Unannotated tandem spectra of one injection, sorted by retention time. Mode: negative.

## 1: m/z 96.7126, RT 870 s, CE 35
peak,m/z,Intensity
1,79.9561,1000

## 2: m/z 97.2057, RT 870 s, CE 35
peak,m/z,Intensity
1,79.9561,1000

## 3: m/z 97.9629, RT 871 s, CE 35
peak,m/z,Intensity
1,80.9555,241
2,81.9519,91
3,97.9628,1000

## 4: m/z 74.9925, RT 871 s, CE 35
peak,m/z,Intensity
1,59.9660,16
2,74.9925,1000

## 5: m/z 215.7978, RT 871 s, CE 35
peak,m/z,Intensity
1,66.9649,34
2,68.9641,43
3,68.9691,28
4,92.0495,28
5,96.9588,645
6,109.0394,106
7,111.9785,21
8,125.0429,24
9,136.9390,1000
10,144.0081,326
11,145.0107,25
12,148.1118,34
13,150.1190,37
14,162.8736,23

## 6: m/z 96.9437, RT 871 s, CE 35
peak,m/z,Intensity
1,79.9561,1000

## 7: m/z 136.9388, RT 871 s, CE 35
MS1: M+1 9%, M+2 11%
peak,m/z,Intensity
1,136.9389,1000

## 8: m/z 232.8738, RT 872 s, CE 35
peak,m/z,Intensity
1,96.9588,430
2,152.9166,1000
3,170.9273,81
4,232.8740,495

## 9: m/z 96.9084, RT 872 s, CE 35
peak,m/z,Intensity
1,79.9561,1000

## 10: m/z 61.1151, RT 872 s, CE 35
peak,m/z,Intensity
1,60.9918,1000

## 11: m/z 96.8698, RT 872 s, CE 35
peak,m/z,Intensity
1,79.9561,1000

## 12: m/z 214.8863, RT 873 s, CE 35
peak,m/z,Intensity
1,65.9570,408
2,66.9648,1000
3,92.0492,100
4,93.0527,176
5,135.0109,42
6,136.0232,37
7,138.0385,110
8,139.0416,95
9,142.9963,187
10,143.9994,194
11,144.0081,120
12,147.0997,310
13,149.1154,549
14,158.0072,63
15,159.0105,84

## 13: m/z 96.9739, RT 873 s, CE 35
peak,m/z,Intensity
1,79.9561,1000

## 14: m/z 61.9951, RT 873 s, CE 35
peak,m/z,Intensity
1,61.9871,1000
2,61.9952,296

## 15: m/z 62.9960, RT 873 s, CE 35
peak,m/z,Intensity
1,62.9961,1000

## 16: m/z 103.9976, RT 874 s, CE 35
peak,m/z,Intensity
1,52.9132,129
2,60.0078,1000
3,63.8861,127
4,83.0304,118
5,99.8641,125

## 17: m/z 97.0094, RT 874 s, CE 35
peak,m/z,Intensity
1,79.9561,1000

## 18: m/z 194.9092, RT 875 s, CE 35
peak,m/z,Intensity
1,96.9589,1000

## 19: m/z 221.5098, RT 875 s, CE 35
peak,m/z,Intensity
1,51.0809,924
2,70.0691,864
3,75.0399,945
4,80.9172,867
5,82.9783,1000
6,138.9356,897
7,216.0164,900

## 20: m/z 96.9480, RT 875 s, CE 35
peak,m/z,Intensity
1,79.9561,1000

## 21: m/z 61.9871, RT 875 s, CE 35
peak,m/z,Intensity
1,61.9871,1000
2,61.9951,294

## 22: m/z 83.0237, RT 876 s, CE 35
peak,m/z,Intensity
1,65.0133,16
2,83.0238,1000

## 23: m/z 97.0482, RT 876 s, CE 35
peak,m/z,Intensity
1,79.9561,1000

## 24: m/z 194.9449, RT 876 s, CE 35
peak,m/z,Intensity
1,96.9588,1000

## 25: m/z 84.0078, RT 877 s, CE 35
peak,m/z,Intensity
1,50.9584,918
2,57.0334,1000

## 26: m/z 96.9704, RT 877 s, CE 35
peak,m/z,Intensity
1,79.9561,1000

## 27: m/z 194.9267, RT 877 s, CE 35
peak,m/z,Intensity
1,96.9588,1000

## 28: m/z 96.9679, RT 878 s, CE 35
peak,m/z,Intensity
1,79.9561,1000

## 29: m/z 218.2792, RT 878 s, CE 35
peak,m/z,Intensity
1,96.9588,390
2,97.9582,48
3,98.9546,272
4,98.9629,52
5,136.9389,398
6,137.9397,820
7,138.9362,1000
8,156.9471,24

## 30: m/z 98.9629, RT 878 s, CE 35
peak,m/z,Intensity
1,81.9519,230
2,98.9629,1000

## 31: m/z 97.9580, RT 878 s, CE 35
peak,m/z,Intensity
1,80.9555,41
2,80.9603,5
3,81.9520,14
4,97.9583,1000

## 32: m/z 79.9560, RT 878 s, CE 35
peak,m/z,Intensity
1,79.9561,1000

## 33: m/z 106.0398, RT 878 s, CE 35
peak,m/z,Intensity
1,64.0180,120
2,65.0133,157
3,106.0398,1000

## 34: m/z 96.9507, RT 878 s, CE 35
peak,m/z,Intensity
1,79.9561,1000

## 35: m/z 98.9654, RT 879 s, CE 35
peak,m/z,Intensity
1,81.9519,1000

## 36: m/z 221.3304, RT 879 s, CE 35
peak,m/z,Intensity
1,69.9521,59
2,96.9589,123
3,98.9546,391
4,138.9363,1000
5,139.0268,57
6,140.9325,839
7,140.9404,177
8,193.8515,64

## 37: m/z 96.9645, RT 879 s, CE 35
peak,m/z,Intensity
1,79.9561,1000

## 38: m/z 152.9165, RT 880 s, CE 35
peak,m/z,Intensity
1,152.9165,1000

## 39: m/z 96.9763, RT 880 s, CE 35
peak,m/z,Intensity
1,79.9561,1000

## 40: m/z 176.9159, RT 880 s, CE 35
peak,m/z,Intensity
1,96.9588,1000
2,176.9160,40

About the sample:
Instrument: Q Exactive
Study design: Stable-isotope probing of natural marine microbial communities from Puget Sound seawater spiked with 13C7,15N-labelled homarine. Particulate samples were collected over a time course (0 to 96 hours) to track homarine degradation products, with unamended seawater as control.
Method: HILIC negative mode DDA
Dose: 90 nM
Time: 48 hours
Material: marine particulate matter on filter
Treatment: 13C7,15N-labelled homarine
Latitude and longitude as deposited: 48.15 N, 123.01 W
Setting: Puget Sound seawater, 8 m depth, summer
Study: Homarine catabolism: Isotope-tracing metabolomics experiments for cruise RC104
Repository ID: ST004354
